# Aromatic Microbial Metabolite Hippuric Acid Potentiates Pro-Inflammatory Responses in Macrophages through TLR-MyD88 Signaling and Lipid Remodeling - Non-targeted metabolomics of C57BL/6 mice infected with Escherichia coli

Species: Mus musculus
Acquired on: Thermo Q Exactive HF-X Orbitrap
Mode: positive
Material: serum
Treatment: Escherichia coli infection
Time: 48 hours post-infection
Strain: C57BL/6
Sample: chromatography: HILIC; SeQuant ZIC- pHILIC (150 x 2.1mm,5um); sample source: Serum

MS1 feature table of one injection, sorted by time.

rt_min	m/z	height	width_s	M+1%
1.30	243.1749	5.2e5	6	-
1.30	257.1905	5.1e5	6	-
1.30	311.2375	5.1e5	10	-
1.30	141.0703	4.9e5	6	-
1.30	245.1541	4.9e5	4	-
1.30	185.1330	4.8e5	6	-
1.30	574.2618	4.8e5	8	-
1.30	307.2636	4.7e5	12	-
1.30	177.0915	4.7e5	8	-
1.30	189.1279	4.5e5	6	-
1.30	173.0966	4.3e5	4	-
1.30	217.1593	4.1e5	4	-
1.30	367.2251	4.0e5	6	-
1.30	463.2085	4.0e5	4	-
1.30	287.2376	3.7e5	4	-
1.30	177.1643	3.6e5	15	-
1.30	323.2586	3.4e5	6	-
1.30	572.2824	3.3e5	4	-
1.30	603.5359	3.3e5	7	-
1.30	296.2590	3.2e5	4	-
1.30	79.0545	3.0e5	7	-
1.30	557.2353	2.9e5	4	-
1.30	99.0444	2.8e5	7	-
1.30	681.3803	2.7e5	7	-
1.32	95.0858	2.8e6	8	-
1.32	277.2168	2.7e6	6	18
1.32	119.0859	2.5e6	8	-
1.32	179.1071	2.4e6	6	-
1.32	205.1229	1.9e6	11	16
1.32	299.2588	1.8e6	8	-
1.32	193.1229	1.8e6	7	-
1.32	281.2481	1.4e6	7	-
1.32	81.0701	1.4e6	8	-
1.32	79.3838	1.4e6	6	-
1.32	297.2431	1.2e6	9	-
1.32	295.2274	1.2e6	7	-
1.32	235.1698	1.2e6	7	-
1.32	318.2434	1.1e6	6	-
1.32	249.1855	1.1e6	9	-
1.32	272.2225	1.0e6	6	-
